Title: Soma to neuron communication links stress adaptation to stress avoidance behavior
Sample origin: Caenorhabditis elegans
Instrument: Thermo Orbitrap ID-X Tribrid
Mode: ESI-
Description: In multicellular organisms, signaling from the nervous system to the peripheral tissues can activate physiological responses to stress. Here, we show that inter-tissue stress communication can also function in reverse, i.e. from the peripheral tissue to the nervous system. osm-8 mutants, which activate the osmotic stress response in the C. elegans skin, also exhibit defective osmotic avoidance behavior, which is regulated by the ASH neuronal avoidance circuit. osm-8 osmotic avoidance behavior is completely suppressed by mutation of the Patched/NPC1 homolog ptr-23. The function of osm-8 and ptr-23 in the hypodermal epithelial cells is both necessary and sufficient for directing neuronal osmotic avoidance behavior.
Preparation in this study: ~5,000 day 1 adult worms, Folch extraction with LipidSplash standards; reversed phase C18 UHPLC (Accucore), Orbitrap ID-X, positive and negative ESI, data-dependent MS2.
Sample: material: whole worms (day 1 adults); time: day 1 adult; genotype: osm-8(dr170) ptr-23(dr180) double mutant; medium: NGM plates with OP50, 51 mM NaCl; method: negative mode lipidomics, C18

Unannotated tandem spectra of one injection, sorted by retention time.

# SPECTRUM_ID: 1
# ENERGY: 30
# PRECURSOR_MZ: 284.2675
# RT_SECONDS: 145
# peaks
284.2681 999
280.2495 97
234.3889 91
73.7419 90
127.5478 89
130.6770 89

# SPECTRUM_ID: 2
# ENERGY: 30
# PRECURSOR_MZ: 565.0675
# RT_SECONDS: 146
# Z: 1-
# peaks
61.9883 999
171.3648 479
395.9751 474
98.7572 465
62.6827 422
121.3424 408

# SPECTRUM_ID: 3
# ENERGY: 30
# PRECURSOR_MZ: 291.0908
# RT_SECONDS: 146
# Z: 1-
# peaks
291.0912 999
59.0139 243
67.6952 141
247.3794 127
67.4995 123
77.4777 121
86.7856 117
100.3312 114
119.2390 111
117.9893 99

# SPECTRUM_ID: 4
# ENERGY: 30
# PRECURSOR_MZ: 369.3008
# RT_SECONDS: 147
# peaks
369.3039 999
59.0140 334
167.8227 205
249.7218 182
243.7362 179

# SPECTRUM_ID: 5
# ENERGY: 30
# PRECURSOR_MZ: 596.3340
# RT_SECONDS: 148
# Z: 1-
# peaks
596.3330 999
375.1812 267
221.1571 135
155.0339 134
592.0308 67

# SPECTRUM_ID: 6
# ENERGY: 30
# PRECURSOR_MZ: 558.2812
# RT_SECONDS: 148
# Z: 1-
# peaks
279.2330 999
476.2798 113
280.2399 82
118.8713 50
137.1099 48
73.9495 42

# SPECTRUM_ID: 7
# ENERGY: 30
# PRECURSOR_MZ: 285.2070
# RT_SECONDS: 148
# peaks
59.0138 999
87.0090 933
267.1978 597
87.1164 582

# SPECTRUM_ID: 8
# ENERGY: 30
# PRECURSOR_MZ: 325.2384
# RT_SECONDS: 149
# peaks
325.2397 999
222.8473 291

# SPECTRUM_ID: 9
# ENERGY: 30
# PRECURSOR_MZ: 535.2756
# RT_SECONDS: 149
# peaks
59.0138 999
411.1738 596
63.3731 592
74.5601 557
249.0658 528
67.4655 488

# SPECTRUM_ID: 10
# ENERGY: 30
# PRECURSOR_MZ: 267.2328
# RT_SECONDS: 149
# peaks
267.2331 999
110.6579 43

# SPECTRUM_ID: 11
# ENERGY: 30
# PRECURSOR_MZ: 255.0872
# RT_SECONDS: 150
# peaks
87.0085 999

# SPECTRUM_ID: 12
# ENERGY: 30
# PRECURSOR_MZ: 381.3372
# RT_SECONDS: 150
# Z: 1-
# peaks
381.3423 999
217.0021 240
257.9567 182
124.9048 167

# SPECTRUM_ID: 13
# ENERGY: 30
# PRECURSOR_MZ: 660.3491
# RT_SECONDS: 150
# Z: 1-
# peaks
141.0169 999
328.3905 116
78.4978 113

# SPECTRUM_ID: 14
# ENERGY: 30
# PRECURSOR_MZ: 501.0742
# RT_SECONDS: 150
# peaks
501.0741 999
284.9746 712
303.2342 557
59.0139 527
353.0389 268
304.2374 250
87.0091 233
68.0584 188
262.9062 181

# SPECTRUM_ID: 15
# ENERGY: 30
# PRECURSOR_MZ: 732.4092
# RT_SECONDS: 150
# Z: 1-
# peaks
109.0664 999
279.2332 612
658.3798 410
270.2816 357

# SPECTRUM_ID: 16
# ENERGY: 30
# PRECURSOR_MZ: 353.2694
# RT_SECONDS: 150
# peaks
59.0138 999
353.2670 602
190.3600 234
56.1490 203

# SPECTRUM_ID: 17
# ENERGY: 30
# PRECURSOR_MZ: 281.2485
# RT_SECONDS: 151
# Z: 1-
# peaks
281.2485 999
90.9485 13

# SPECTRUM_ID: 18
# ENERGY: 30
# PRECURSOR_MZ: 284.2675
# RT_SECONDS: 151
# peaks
284.2682 999
59.0138 126
99.0454 113
267.9072 109
148.9880 104
64.9835 103
71.9716 102
90.0750 99
137.8805 98
56.0315 86

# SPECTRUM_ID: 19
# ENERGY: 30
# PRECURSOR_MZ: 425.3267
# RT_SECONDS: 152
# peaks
425.3262 999
59.0138 379
148.8663 262
225.0849 248

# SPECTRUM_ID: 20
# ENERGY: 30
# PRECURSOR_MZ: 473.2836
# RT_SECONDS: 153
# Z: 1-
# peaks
473.2825 999
59.0137 356
143.0714 79
458.2196 66
333.2904 64

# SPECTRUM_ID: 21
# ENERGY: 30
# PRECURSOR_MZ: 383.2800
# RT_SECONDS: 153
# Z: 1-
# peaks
383.2778 999
225.0101 377
251.9179 363
342.9719 360
59.0139 350
81.8931 315
58.9879 302

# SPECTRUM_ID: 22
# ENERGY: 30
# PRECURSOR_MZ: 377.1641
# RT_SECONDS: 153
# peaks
359.1528 999
59.0139 529
227.7129 249
110.5609 213

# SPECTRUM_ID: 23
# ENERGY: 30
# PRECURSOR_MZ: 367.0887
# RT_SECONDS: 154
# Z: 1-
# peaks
367.0892 999
351.0593 137
323.2570 50
343.0999 36

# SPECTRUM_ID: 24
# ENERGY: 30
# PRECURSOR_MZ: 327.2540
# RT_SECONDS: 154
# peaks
327.2561 999
59.0136 329
223.4238 182
56.1107 181
91.3064 172
74.7349 169
170.7785 167
79.2704 167
69.2627 165

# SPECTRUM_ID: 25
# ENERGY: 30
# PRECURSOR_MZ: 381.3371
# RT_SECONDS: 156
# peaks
381.3400 999
217.0039 205
299.2604 150
99.0455 122
356.8403 118

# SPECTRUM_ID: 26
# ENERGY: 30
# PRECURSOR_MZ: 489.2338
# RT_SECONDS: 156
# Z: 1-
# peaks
59.0139 999
87.0088 600
283.1120 552
113.0608 417
69.9389 414
239.9029 350
143.0721 323
448.8506 307

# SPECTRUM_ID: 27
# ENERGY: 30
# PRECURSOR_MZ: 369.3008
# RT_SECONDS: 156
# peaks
369.3058 999
59.0139 406
153.9807 235
243.1386 221
63.9644 219
351.2912 213
286.1289 205

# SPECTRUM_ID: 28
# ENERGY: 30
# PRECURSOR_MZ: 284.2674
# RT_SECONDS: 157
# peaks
284.2685 999
155.7968 88
201.2801 86
81.1247 83
138.6063 81

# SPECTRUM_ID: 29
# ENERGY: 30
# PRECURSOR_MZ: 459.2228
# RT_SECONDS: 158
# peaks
59.0139 999
183.0499 298
217.1579 292
273.7884 271

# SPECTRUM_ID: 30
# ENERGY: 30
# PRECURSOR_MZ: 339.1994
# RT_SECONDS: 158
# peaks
339.2042 999
59.8377 146
208.7435 145
50.7447 142
207.4711 141
193.4377 132
101.2456 132
253.4586 129
66.6591 120
